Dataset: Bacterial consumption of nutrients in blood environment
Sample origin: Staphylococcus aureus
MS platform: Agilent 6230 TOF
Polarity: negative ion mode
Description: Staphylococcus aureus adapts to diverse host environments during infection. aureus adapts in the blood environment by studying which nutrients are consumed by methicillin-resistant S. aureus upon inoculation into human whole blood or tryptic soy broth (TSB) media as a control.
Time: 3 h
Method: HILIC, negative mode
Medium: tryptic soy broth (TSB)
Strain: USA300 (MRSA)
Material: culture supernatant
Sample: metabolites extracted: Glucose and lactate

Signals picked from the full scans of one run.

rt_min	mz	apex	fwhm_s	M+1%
9.53	873.347	1.0e4	9	47
9.53	438.233	6.8e3	12	-
9.53	546.263	6.8e3	8	-
9.54	522.230	2.0e4	7	31
9.56	976.545	8.5e3	16	-
9.58	370.122	4.3e4	11	-
9.58	1158.093	2.6e4	63	-
9.58	293.104	2.2e4	11	-
9.58	513.266	1.7e4	8	32
9.58	329.147	6.4e3	16	-
9.58	117.019	6.1e3	25	-
9.59	294.103	4.8e4	9	-
9.59	490.240	2.4e4	8	-
9.59	324.115	2.2e4	10	-
9.59	314.088	1.4e4	10	-
9.59	516.213	1.4e4	10	-
9.59	392.105	1.0e4	8	-
9.59	495.297	6.6e3	34	-
9.61	433.118	1.1e4	13	-
9.63	581.218	1.3e4	10	-
9.63	455.100	1.0e4	11	-
9.64	387.112	2.1e4	11	-
9.64	377.084	1.4e4	10	-
9.64	579.206	1.4e4	10	29
9.64	283.102	7.2e3	12	-
9.66	235.074	1.9e4	11	-
9.66	445.069	6.7e3	12	-
9.68	639.182	1.2e4	11	-
9.69	787.314	2.3e4	9	36
9.69	629.155	9.2e3	10	50
9.69	587.172	7.5e3	9	-
9.71	571.197	4.3e4	8	23
9.71	445.186	4.0e4	19	22
9.71	810.435	2.8e4	12	39
9.71	420.172	1.4e4	16	29
9.71	809.295	1.0e4	9	42
9.71	831.276	8.4e3	8	45
9.71	469.188	7.0e3	11	-
9.71	707.165	6.9e3	9	-
9.73	491.185	1.1e4	6	-
9.73	325.087	7.8e3	9	-
9.73	513.148	7.7e3	25	-
9.74	253.093	2.1e4	19	-
9.76	272.080	4.5e4	27	-
9.76	333.028	2.2e4	28	-
9.76	207.087	1.3e4	19	20
9.76	881.472	1.3e4	15	52
9.76	600.298	9.3e3	11	-
9.76	343.161	8.1e3	12	-
9.76	90.132	7.5e3	8	-
9.76	461.205	7.3e3	5	-
9.76	447.001	7.3e3	32	-
9.76	495.283	7.2e3	5	-
9.79	565.162	6.4e3	26	-
9.81	475.193	2.8e4	36	-
9.81	297.098	2.2e4	28	-
9.81	499.174	8.5e3	21	-
9.81	1145.582	6.8e3	15	83
9.81	334.033	6.2e3	18	-
9.81	1099.576	6.0e3	13	61
9.81	311.024	6.0e3	143	-
9.83	1135.552	1.3e4	14	61
9.83	323.130	1.1e4	14	-
9.84	363.143	9.8e3	20	34
9.84	509.041	7.5e3	62	-
9.88	280.111	3.7e4	20	-
9.88	755.356	1.1e4	14	43
9.91	90.135	8.0e3	5	-
9.92	548.195	3.0e4	9	27
9.92	323.133	1.4e4	11	-
9.92	614.225	6.5e3	10	44
9.94	570.178	1.1e4	9	-
9.94	555.259	8.7e3	12	-
9.96	372.110	7.2e3	8	-
9.97	452.250	1.8e4	9	37
9.97	307.112	1.2e4	10	-
9.97	385.134	8.4e3	14	-
9.97	668.304	8.2e3	19	-
9.99	273.075	4.4e4	15	14
9.99	352.099	1.6e4	13	-
9.99	476.196	8.0e3	38	-
10.01	482.189	9.2e3	7	-
10.01	283.102	8.3e3	19	-
10.01	550.178	6.9e3	7	-
10.02	329.145	1.6e4	12	-
10.02	300.092	1.2e4	16	-
10.02	365.129	1.2e4	12	-
10.02	137.967	9.6e3	91	-
10.02	357.133	8.6e3	17	-
10.02	321.127	8.4e3	18	-
10.04	136.976	7.9e3	16	-
10.04	357.139	7.3e3	7	-
10.06	142.978	1.5e4	89	-
10.06	218.961	9.8e3	61	-
10.07	136.861	4.6e4	86	-
10.07	311.100	3.8e4	30	17
10.07	129.975	1.5e4	47	-
10.07	65.999	9.4e3	45	-
10.07	316.947	9.1e3	99	-
10.07	513.225	8.5e3	23	-
10.07	390.127	8.2e3	19	-
10.09	389.116	4.2e4	27	-
10.09	225.060	1.3e4	31	-
10.11	112.039	5.2e4	50	-
10.11	231.046	6.9e3	14	-
10.12	836.429	3.7e4	12	49
10.12	229.046	2.2e4	13	-
10.12	217.029	1.8e4	82	-
10.12	417.160	1.4e4	30	-
10.12	142.927	1.3e4	76	-
10.12	296.052	1.2e4	5	-
10.12	894.388	8.7e3	14	52
10.12	193.073	8.2e3	22	-
10.12	589.311	7.6e3	72	-
10.12	294.056	7.4e3	25	-
10.12	308.076	7.2e3	11	-
10.12	240.092	6.5e3	27	-
10.14	431.172	1.1e4	12	-
10.14	904.416	8.7e3	13	59
10.14	256.066	6.9e3	15	-
10.16	307.066	4.6e4	13	17
10.16	249.962	2.7e4	98	-
10.16	764.284	6.4e3	10	44
10.17	686.267	1.5e4	11	42
10.17	696.295	1.4e4	11	37
10.17	935.519	1.3e4	10	57
10.17	146.923	1.0e4	80	-
10.17	866.407	8.1e3	10	53
10.17	390.120	7.4e3	17	-
10.17	888.388	6.5e3	13	58
10.19	447.210	1.4e4	8	36
10.19	1021.623	7.5e3	6	-
10.19	395.151	6.6e3	18	-
10.21	393.154	1.6e4	14	-
10.21	413.129	6.8e3	13	-
10.22	601.276	1.8e4	11	35
10.22	252.097	1.5e4	16	-
10.22	573.318	1.3e4	62	50
10.22	335.106	1.0e4	12	-
10.22	291.070	8.6e3	23	-
10.22	290.073	8.5e3	18	-
10.24	477.171	5.0e4	12	25
10.24	223.082	4.8e4	20	13
10.24	269.087	4.1e4	13	15
10.24	409.182	1.2e4	15	-
10.24	380.133	7.5e3	11	-
10.26	598.283	2.8e4	9	33
10.26	366.092	2.6e4	19	23
10.26	115.920	1.8e4	98	-
10.26	294.060	7.7e3	8	-
10.31	360.106	9.8e3	41	-
10.31	136.977	8.3e3	14	-
10.31	90.130	8.0e3	16	-
10.31	1037.990	7.4e3	43	-
10.31	694.278	6.7e3	14	-
10.31	250.965	6.3e3	66	-
10.32	684.256	8.1e3	10	40
10.32	864.395	6.3e3	11	46
10.34	239.981	1.2e4	122	-
10.34	566.256	6.9e3	8	-
10.36	379.138	1.6e4	10	-
10.36	238.985	1.2e4	121	-
10.36	327.072	1.1e4	12	-
10.36	571.496	1.1e4	75	-
10.37	349.125	1.3e4	9	-
10.37	1165.809	1.2e4	17	80
10.37	133.923	1.1e4	91	-
10.37	495.301	9.6e3	57	47
10.37	248.039	9.2e3	72	-
10.37	138.860	7.0e3	65	-
10.39	210.967	4.3e4	61	-
10.39	112.937	2.9e4	122	-
10.39	286.949	2.7e4	36	16
10.39	146.964	2.2e4	24	-
10.39	463.182	1.5e4	23	33
10.39	353.010	1.1e4	64	-
10.39	357.132	8.9e3	61	-
10.39	136.975	6.6e3	10	-
10.41	1065.926	1.3e4	92	40
10.42	157.009	1.1e4	68	-
10.42	160.914	7.6e3	59	-
10.44	215.031	4.4e4	98	-
10.44	155.011	3.2e4	63	-
10.44	92.927	2.8e4	80	-
10.44	81.978	2.1e4	88	-
10.44	411.055	9.0e3	74	-
10.44	555.131	8.0e3	77	-
10.44	127.013	7.5e3	66	-
10.44	209.972	7.5e3	41	-
10.44	275.040	7.1e3	33	-
10.44	124.955	6.9e3	76	-
10.44	420.997	6.7e3	74	-
10.44	365.035	6.4e3	54	-
10.44	298.051	6.4e3	21	-
10.46	136.887	3.5e4	83	11
10.46	208.933	2.5e4	70	-
10.46	182.029	1.0e4	57	-
10.46	355.005	8.4e3	67	-
10.47	454.183	2.9e4	20	22
10.47	94.924	1.9e4	75	-
10.47	417.154	1.0e4	56	-
10.47	254.058	7.9e3	19	-
10.47	186.001	7.9e3	52	-
10.49	378.161	8.9e3	15	-
10.49	174.044	8.6e3	22	-
10.49	403.178	8.1e3	11	-
10.49	983.993	7.2e3	151	32
10.51	330.077	4.7e4	21	13
10.51	279.081	8.3e3	17	-
10.51	83.975	7.9e3	40	-
10.51	485.200	7.9e3	14	-
10.54	252.062	2.3e4	20	-
10.54	376.166	2.0e4	20	24
10.54	296.052	1.4e4	19	-
10.54	135.894	1.1e4	61	-
10.54	595.143	9.4e3	12	32
10.54	176.042	7.0e3	19	-
10.54	296.979	6.5e3	56	-
10.54	578.280	6.4e3	14	-
10.54	376.097	6.1e3	29	-
10.56	194.101	1.3e4	18	-
10.57	160.841	9.8e3	57	-
10.57	591.282	7.2e3	11	35
10.57	268.037	7.1e3	26	-
10.57	418.178	6.3e3	10	-
10.59	393.151	4.0e4	8	23
10.59	389.155	2.3e4	7	-
10.59	184.073	9.6e3	23	-
10.59	461.141	7.5e3	7	-
10.61	631.250	2.5e4	8	35
10.61	353.181	1.1e4	11	28
10.61	507.148	1.0e4	5	-
10.61	391.156	8.3e3	11	-
10.64	676.304	5.4e4	9	39
10.64	398.124	1.7e4	11	31
10.64	734.264	1.2e4	9	46
10.64	741.324	1.2e4	8	40
10.66	296.097	5.1e4	8	-
10.66	362.145	3.1e4	12	26
10.66	665.301	1.4e4	9	43
10.66	698.287	8.0e3	9	57
10.66	600.244	7.1e3	12	43
10.66	936.383	6.3e3	8	55
10.66	618.672	6.2e3	93	-
10.67	250.093	4.5e4	8	22
10.67	309.154	1.1e4	9	-
10.67	609.159	7.4e3	6	-
10.69	571.130	7.1e3	8	-
10.72	958.971	2.5e4	139	-
10.74	116.927	1.4e4	119	-
10.74	406.149	1.3e4	10	-
10.74	441.208	7.2e3	14	-
10.77	568.213	3.9e4	6	26
10.77	566.257	1.2e4	8	40
10.77	590.196	1.0e4	6	-
10.77	600.227	8.3e3	5	-
10.77	351.085	7.6e3	35	-
10.79	770.339	1.5e4	5	43
10.79	705.330	1.1e4	7	39
10.79	486.189	7.7e3	6	-
10.79	350.102	7.6e3	8	-
10.81	967.397	3.2e4	6	44
10.81	945.416	1.8e4	7	49
10.81	329.147	6.4e3	10	-
10.82	264.108	2.8e4	7	-
10.82	310.114	2.7e4	9	22
10.82	297.101	2.5e4	5	-
10.82	513.222	1.8e4	7	31
10.82	768.895	1.1e4	9	77
10.82	407.166	1.0e4	30	-
10.82	535.207	9.2e3	7	37
10.82	557.185	8.4e3	5	-
10.82	429.132	8.2e3	8	-
10.82	355.062	7.5e3	7	-
10.82	358.045	7.3e3	11	-
10.82	368.074	6.9e3	8	-
10.84	333.084	9.0e3	7	-
10.87	420.164	1.9e4	6	27
10.89	277.106	2.4e4	9	-
10.89	355.121	2.1e4	6	-
10.89	479.227	1.6e4	8	27
10.89	279.104	1.0e4	6	-
10.89	111.867	7.4e3	13	-
10.91	720.300	1.4e4	11	48
10.91	304.123	7.0e3	4	-
10.92	818.407	4.8e4	6	43
10.92	638.268	4.5e4	6	31
10.92	648.296	3.7e4	6	34
10.92	840.389	2.4e4	6	46
10.92	706.255	1.2e4	7	48
10.92	670.278	1.1e4	7	43
10.92	784.271	8.8e3	6	43
10.92	1183.610	8.5e3	4	69
10.92	696.231	8.5e3	6	-
10.92	898.346	7.6e3	6	62
10.94	678.276	1.3e4	6	42
10.94	716.284	1.3e4	6	40
10.94	774.243	1.1e4	7	34
10.94	697.239	7.8e3	9	60
10.94	242.074	6.9e3	8	-
10.94	764.216	6.8e3	7	-
10.96	419.093	6.2e3	6	-
10.97	291.121	2.1e4	6	-
10.97	369.137	1.7e4	7	20
10.97	493.242	9.5e3	5	-
10.97	686.260	8.3e3	5	-
10.99	500.184	1.3e4	14	-
10.99	571.129	6.8e3	5	-
11.01	204.969	1.3e4	87	-
11.01	756.265	6.3e3	9	-
11.02	136.864	3.2e4	18	-
11.02	335.061	1.8e4	100	21
11.04	498.174	1.6e4	71	-
11.04	158.990	1.6e4	218	-
11.04	577.028	6.3e3	69	-
11.06	104.953	2.7e4	96	-
11.06	651.345	2.0e4	5	37
11.06	130.955	1.8e4	85	-
11.06	154.972	1.6e4	27	-
11.06	441.053	1.4e4	102	-
11.06	353.008	9.8e3	34	-
11.06	298.049	7.5e3	27	-
11.06	209.972	7.4e3	38	-
11.06	566.999	6.3e3	94	-
11.07	238.930	1.2e4	26	-
11.07	431.024	1.1e4	98	-
11.07	162.838	1.0e4	53	-
11.07	499.172	1.0e4	74	-
11.07	232.933	7.7e3	77	-
11.07	839.388	6.5e3	4	-
11.09	363.036	1.5e4	101	-
11.09	509.040	9.2e3	28	26
11.11	439.189	6.1e3	4	-
11.12	351.094	1.0e4	10	-
11.12	323.072	9.3e3	35	-
11.12	499.010	8.8e3	98	-
11.12	651.241	7.9e3	7	-
11.12	103.975	7.2e3	27	-
11.12	365.035	7.2e3	29	-
11.14	550.261	1.8e4	6	34
11.14	375.064	1.7e4	25	-
11.14	357.041	1.5e4	77	-
11.14	629.260	1.5e4	6	-
11.14	126.954	7.9e3	25	-
11.14	307.077	7.5e3	29	-
11.16	140.985	3.0e4	107	10
11.16	119.946	2.1e4	35	-
11.16	667.339	1.3e4	6	45
11.16	306.918	9.0e3	92	-
11.16	121.943	7.7e3	34	-
11.17	164.946	2.8e4	69	-
11.17	547.118	7.5e3	5	-
11.17	555.133	6.9e3	24	-
11.19	172.940	3.2e4	67	-
11.19	63.983	6.3e3	105	-
11.21	342.163	4.0e4	6	21
11.21	264.147	3.9e4	5	-
11.21	266.144	1.7e4	6	-
11.21	98.957	9.5e3	62	-
11.26	397.082	1.3e4	5	-
11.26	245.124	1.2e4	4	-
11.26	281.102	1.1e4	4	-
11.26	463.197	1.1e4	7	-
11.26	351.087	8.5e3	8	-
11.26	319.067	7.5e3	4	-
11.26	483.221	6.4e3	10	-
11.27	536.248	6.1e3	4	-
11.29	337.106	2.5e4	5	-
11.29	290.109	2.2e4	5	-
11.29	228.117	1.4e4	6	-
11.29	352.091	1.3e4	7	-
11.29	339.103	1.0e4	4	-
11.29	354.096	7.4e3	5	-
11.31	293.099	3.6e4	6	-
11.31	301.129	3.0e4	8	-
11.31	415.124	2.3e4	4	-
11.31	257.124	2.2e4	8	-
11.31	353.102	2.1e4	5	-
11.31	371.121	1.7e4	8	-
11.31	316.114	1.7e4	8	-
11.31	539.229	1.3e4	4	-
11.31	431.118	1.2e4	6	-
11.31	335.151	1.0e4	12	-
11.31	260.125	8.1e3	7	-
11.32	283.103	5.3e4	4	15
11.32	375.151	2.7e4	4	-
11.32	330.141	1.7e4	4	-
11.32	695.302	1.5e4	4	-
11.32	501.246	1.3e4	4	-
11.32	521.198	7.6e3	8	-
11.32	800.499	6.9e3	4	-
11.34	453.210	5.3e4	5	31
11.34	629.308	4.4e4	5	-
11.34	373.207	2.9e4	5	-
11.34	396.187	2.7e4	4	-
11.34	566.279	2.1e4	4	-
11.34	590.333	1.2e4	6	-
11.34	402.190	1.1e4	6	-
11.34	399.096	9.5e3	5	-
11.34	359.192	8.9e3	3	-
